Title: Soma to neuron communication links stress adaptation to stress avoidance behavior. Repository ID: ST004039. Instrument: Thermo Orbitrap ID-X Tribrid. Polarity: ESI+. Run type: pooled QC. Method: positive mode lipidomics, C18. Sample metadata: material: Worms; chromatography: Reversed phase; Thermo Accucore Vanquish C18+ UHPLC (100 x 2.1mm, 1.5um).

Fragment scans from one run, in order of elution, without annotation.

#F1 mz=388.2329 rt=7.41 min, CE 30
strong (>30%): 88.112
medium (5-30%): 74.097 170.872 312.076

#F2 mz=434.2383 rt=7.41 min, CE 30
strong (>30%): 71.844 81.238 88.112 96.177 100.163 379.350 399.137

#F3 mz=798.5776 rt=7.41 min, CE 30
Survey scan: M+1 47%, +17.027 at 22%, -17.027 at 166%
strong (>30%): 184.073
medium (5-30%): 149.887 182.019 210.013 240.927 271.021 716.486

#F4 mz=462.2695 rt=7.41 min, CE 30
strong (>30%): 59.970 77.755 85.335 111.002 140.630 153.978

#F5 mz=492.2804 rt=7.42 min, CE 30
strong (>30%): 88.954 100.001 102.128 190.774

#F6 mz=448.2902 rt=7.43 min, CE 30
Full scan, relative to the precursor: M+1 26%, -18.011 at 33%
strong (>30%): 88.112 260.135
medium (5-30%): 163.465 220.542 383.034

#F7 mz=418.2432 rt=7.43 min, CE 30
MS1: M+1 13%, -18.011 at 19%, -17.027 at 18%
strong (>30%): 55.514 87.513 88.112 99.044 118.323 130.643

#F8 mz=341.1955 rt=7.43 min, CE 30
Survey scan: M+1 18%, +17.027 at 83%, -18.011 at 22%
strong (>30%): 50.844 54.612 115.959 161.097 193.841

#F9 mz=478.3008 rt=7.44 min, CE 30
strong (>30%): 88.112
medium (5-30%): 62.087 82.933 82.971

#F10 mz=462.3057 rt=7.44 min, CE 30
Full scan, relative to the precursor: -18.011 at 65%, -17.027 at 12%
strong (>30%): 63.859 87.392 88.112 88.402 121.432 374.841

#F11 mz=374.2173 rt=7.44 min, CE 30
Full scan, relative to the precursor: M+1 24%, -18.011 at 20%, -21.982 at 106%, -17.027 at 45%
strong (>30%): 64.866 85.190 88.112 95.685 114.637 135.678 315.186

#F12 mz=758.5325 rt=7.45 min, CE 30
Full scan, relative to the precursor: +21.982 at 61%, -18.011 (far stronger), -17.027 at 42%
strong (>30%): 127.882 184.074 195.766 293.211 367.250 584.079 603.738 617.521 732.276
medium (5-30%): 258.103

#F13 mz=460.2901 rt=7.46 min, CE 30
strong (>30%): 88.112 119.085 159.065 236.846 383.316 435.432
medium (5-30%): 66.945

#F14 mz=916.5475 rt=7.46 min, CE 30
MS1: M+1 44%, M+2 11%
strong (>30%): 119.085
medium (5-30%): 133.065 184.074 260.075 263.128 279.122 303.684 310.766 363.174 419.231

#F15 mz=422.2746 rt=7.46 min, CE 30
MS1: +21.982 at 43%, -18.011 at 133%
strong (>30%): 50.640 68.137 75.465 97.052 98.785 146.169 278.757

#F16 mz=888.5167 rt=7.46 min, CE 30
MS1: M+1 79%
strong (>30%): 119.085 184.074
medium (5-30%): 120.089 279.125 352.930 430.395

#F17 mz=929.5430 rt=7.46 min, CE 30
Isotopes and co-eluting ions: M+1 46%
strong (>30%): 123.953 184.072 261.256 332.711 624.511

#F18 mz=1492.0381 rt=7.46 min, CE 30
strong (>30%): 184.073
medium (5-30%): 752.518
weak (<5%): 208.260 437.069

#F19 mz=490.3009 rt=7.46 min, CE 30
strong (>30%): 88.112 154.097 302.050 444.251

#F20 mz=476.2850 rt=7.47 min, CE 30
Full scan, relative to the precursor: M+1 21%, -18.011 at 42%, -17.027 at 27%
strong (>30%): 59.060 165.780 285.397 366.664 366.722

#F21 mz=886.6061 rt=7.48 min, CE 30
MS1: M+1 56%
strong (>30%): 184.073
medium (5-30%): 167.959 216.025 272.751 281.285 437.827 803.653

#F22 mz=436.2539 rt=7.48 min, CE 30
strong (>30%): 149.023
medium (5-30%): 74.060 99.044 362.980 393.971 396.392

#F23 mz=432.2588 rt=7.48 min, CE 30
strong (>30%): 59.060 88.112 97.065 102.128

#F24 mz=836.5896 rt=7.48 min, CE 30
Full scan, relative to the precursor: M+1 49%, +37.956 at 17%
strong (>30%): 184.073

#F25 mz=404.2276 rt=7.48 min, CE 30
strong (>30%): 56.524 88.112 250.077 320.483

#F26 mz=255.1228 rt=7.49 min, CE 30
strong (>30%): 52.923 53.487 71.152 73.864 81.991 127.457 159.096 175.499

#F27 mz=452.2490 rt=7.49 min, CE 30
strong (>30%): 85.424 88.111 134.731 145.553 175.120 338.886

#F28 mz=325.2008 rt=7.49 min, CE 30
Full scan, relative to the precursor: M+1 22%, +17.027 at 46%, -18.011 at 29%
strong (>30%): 65.099 141.786

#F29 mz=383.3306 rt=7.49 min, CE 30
strong (>30%): 383.332
medium (5-30%): 88.112 90.112 282.880

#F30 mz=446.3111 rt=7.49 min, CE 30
strong (>30%): 55.263 56.381 88.112 113.229 156.743 271.476 372.758

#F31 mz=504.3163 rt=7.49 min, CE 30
strong (>30%): 59.060 88.112 181.012 460.981

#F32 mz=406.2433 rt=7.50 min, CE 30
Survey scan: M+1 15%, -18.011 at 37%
strong (>30%): 99.044 239.185 310.948 327.110

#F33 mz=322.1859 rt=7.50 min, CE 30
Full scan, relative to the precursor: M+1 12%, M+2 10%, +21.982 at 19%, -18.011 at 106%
strong (>30%): 63.713 150.044 191.344

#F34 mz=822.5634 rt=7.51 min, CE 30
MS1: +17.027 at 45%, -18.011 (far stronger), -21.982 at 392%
strong (>30%): 184.073
medium (5-30%): 184.093 639.496
weak (<5%): 563.330 653.625 703.718 822.551

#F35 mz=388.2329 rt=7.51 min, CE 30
strong (>30%): 59.060 88.112
medium (5-30%): 128.138 142.106

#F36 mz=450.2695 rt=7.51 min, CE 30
strong (>30%): 88.112 95.085 110.950 342.062 365.107 399.842

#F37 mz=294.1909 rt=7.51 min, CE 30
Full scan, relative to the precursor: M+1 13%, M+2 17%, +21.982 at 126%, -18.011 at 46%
strong (>30%): 50.042 57.954 59.002 104.950 117.946 147.855 155.971 167.141 216.012 243.264

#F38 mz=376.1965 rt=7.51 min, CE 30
strong (>30%): 88.112 108.206 265.581

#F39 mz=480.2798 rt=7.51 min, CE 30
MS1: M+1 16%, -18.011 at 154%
strong (>30%): 52.032 81.646 109.170

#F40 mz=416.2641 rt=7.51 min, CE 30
strong (>30%): 55.029 73.985 88.112 118.883 132.113 307.771

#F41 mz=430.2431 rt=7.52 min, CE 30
strong (>30%): 88.112 89.939 133.899 182.047 185.903 285.028

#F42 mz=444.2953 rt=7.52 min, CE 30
strong (>30%): 88.112 156.984 164.864 171.931

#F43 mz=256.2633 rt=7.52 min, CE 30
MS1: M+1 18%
strong (>30%): 256.264
medium (5-30%): 86.462 98.501 127.659 132.661 206.831

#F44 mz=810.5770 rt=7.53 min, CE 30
strong (>30%): 184.073
medium (5-30%): 86.097 627.497

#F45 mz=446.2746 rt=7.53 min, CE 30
strong (>30%): 54.944 88.112 117.536
medium (5-30%): 102.128 148.708

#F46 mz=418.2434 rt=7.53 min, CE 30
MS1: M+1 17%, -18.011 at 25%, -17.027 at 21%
strong (>30%): 88.112 95.359 97.065 296.545

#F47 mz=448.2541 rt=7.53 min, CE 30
strong (>30%): 56.895 57.685 88.112 268.206 343.586

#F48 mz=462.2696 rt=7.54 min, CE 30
strong (>30%): 59.060 88.112 335.698 409.479

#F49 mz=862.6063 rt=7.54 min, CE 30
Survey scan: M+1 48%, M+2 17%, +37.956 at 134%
strong (>30%): 184.073
medium (5-30%): 94.635 99.785 100.610 194.183 223.497
weak (<5%): 91.490 130.323 145.821

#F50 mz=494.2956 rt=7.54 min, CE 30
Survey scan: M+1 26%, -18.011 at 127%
strong (>30%): 56.150 69.749 78.892 181.152 287.862

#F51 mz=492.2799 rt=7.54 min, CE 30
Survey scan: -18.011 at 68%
strong (>30%): 102.128 102.972 127.117 137.095

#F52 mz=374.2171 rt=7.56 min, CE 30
strong (>30%): 55.758 88.112

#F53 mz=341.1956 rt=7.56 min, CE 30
strong (>30%): 123.080 230.847 234.229 252.843 262.822

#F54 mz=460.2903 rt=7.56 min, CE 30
strong (>30%): 88.112 116.096 119.085 140.994 152.093 152.956 159.065 186.794 383.314

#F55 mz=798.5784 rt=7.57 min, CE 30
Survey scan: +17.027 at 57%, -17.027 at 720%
strong (>30%): 184.073
medium (5-30%): 184.053
weak (<5%): 148.172 337.961

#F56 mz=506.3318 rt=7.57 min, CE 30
strong (>30%): 67.051 83.048 101.895 128.010

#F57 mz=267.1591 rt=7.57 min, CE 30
strong (>30%): 114.108 191.898 193.084

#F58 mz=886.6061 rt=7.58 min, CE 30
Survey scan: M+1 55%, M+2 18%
strong (>30%): 184.073
weak (<5%): 828.557

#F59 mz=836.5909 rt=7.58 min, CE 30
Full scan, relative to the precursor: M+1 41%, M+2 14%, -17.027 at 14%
strong (>30%): 184.073
weak (<5%): 778.538

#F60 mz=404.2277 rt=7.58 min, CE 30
strong (>30%): 50.930 51.732 55.117 58.681 70.134 78.758 88.112 304.676

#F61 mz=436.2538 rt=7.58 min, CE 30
strong (>30%): 149.023 206.635

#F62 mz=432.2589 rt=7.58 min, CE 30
strong (>30%): 69.332 88.112 99.759 138.938 188.637 203.512 213.842

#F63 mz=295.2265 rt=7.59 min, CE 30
strong (>30%): 55.903 275.826 282.202

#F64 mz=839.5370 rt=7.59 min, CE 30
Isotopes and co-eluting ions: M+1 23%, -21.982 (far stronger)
strong (>30%): 146.981 184.073 656.473
medium (5-30%): 185.077 582.358 655.467 667.474 780.457
weak (<5%): 287.830 791.463

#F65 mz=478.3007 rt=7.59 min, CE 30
strong (>30%): 88.112
medium (5-30%): 116.145 139.982 341.861

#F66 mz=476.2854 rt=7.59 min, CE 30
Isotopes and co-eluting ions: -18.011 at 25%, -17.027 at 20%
strong (>30%): 54.068 82.935 93.921 94.901 232.831 372.449

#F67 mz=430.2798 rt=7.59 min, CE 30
strong (>30%): 51.037 88.112 123.080 127.938

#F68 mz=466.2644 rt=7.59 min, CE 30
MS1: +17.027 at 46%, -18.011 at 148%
strong (>30%): 85.042 265.878 366.809 401.462

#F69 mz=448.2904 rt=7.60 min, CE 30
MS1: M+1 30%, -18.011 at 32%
strong (>30%): 81.098 88.112 248.763 268.878

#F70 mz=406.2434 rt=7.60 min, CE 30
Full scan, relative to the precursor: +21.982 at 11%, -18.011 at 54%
strong (>30%): 66.409 69.330 80.774 99.045 148.158 277.386

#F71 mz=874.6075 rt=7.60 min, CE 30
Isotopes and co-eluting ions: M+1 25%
strong (>30%): 184.073
medium (5-30%): 91.829 147.477 245.956

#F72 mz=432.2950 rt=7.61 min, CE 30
strong (>30%): 54.344 64.703 88.112 104.055 160.213 310.708

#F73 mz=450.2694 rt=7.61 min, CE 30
strong (>30%): 51.337 53.895 62.043 63.766 75.261 88.112 96.794 99.498 103.820

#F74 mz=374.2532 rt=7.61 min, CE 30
strong (>30%): 76.952 158.548 166.152

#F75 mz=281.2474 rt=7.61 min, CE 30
strong (>30%): 104.046 104.992 134.965 175.152

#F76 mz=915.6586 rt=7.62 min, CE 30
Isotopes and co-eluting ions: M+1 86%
strong (>30%): 96.939 119.086 161.071 294.280 389.755 400.318 449.768 871.396

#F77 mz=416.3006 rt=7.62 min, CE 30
strong (>30%): 84.074 88.112 126.163 207.264

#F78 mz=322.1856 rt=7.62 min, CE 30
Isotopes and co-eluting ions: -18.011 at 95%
strong (>30%): 53.604 61.847 69.599 83.123 86.968 90.603 191.300 285.545

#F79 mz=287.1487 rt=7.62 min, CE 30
strong (>30%): 54.863 55.186 59.135 59.228 83.550 106.711 157.987 248.566

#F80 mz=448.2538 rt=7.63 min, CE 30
strong (>30%): 57.071 88.112 129.375 162.303

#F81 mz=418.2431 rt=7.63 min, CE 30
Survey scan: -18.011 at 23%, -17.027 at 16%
strong (>30%): 63.768 64.820 80.224 102.710 199.374

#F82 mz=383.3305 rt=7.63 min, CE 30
strong (>30%): 383.331
medium (5-30%): 51.102 121.063 176.674

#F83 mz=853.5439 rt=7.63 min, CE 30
strong (>30%): 184.073
medium (5-30%): 146.982 185.077 669.474 670.478
weak (<5%): 125.000 668.473

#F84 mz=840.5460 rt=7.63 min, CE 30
strong (>30%): 184.073
medium (5-30%): 146.982 526.331 657.477 667.476 668.477
weak (<5%): 524.314 792.464

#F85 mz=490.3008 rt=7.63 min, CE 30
strong (>30%): 67.136 112.490 118.712 138.716 230.610 371.474 451.408

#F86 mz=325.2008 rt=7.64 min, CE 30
strong (>30%): 55.325 58.952 69.497 73.578 77.180 123.739 258.950 266.640

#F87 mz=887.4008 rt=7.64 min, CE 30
strong (>30%): 184.073
medium (5-30%): 185.077

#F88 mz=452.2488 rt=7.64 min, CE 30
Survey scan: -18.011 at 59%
strong (>30%): 54.442 62.414 63.184 99.700 108.297

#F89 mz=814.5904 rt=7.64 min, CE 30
strong (>30%): 184.073
medium (5-30%): 86.096 146.982 170.058 361.277 617.451 645.487 667.473
weak (<5%): 105.070 119.086

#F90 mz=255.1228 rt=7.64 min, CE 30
strong (>30%): 51.782 71.604 78.337 112.747 124.169 143.524

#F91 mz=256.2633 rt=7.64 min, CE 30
strong (>30%): 256.263
medium (5-30%): 55.094 58.080 68.987 87.128 111.515 209.659 235.699

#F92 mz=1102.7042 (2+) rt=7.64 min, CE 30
strong (>30%): 184.170 1084.210 1084.701
medium (5-30%): 166.159 367.260 752.570 1083.717 1085.216 1087.706 1228.803

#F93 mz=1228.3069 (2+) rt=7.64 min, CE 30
strong (>30%): 184.073
medium (5-30%): 208.858 524.318 612.500 667.473 668.479 741.445 791.466 800.519 850.544

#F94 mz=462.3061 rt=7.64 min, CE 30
strong (>30%): 58.994 110.858 111.100 225.194 307.804

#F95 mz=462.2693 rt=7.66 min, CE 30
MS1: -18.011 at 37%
strong (>30%): 74.896 79.883 90.008 229.770 242.946 256.188

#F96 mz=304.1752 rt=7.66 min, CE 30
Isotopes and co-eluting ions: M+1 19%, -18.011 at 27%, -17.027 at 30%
strong (>30%): 53.056 67.952 81.904 177.129

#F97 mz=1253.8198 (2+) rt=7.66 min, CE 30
strong (>30%): 184.073 667.470
medium (5-30%): 524.314 526.326 668.474 791.468 792.468 828.556 850.542 851.537

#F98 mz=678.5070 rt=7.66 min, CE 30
strong (>30%): 184.073
medium (5-30%): 84.081
weak (<5%): 123.117 205.956 216.120

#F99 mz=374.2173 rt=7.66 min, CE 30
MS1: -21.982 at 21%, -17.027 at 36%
strong (>30%): 97.066 121.102 246.275 303.796

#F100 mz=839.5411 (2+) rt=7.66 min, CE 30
strong (>30%): 184.073
medium (5-30%): 185.077 524.315 526.331 656.468 667.467 668.476 780.463 791.464
weak (<5%): 850.535
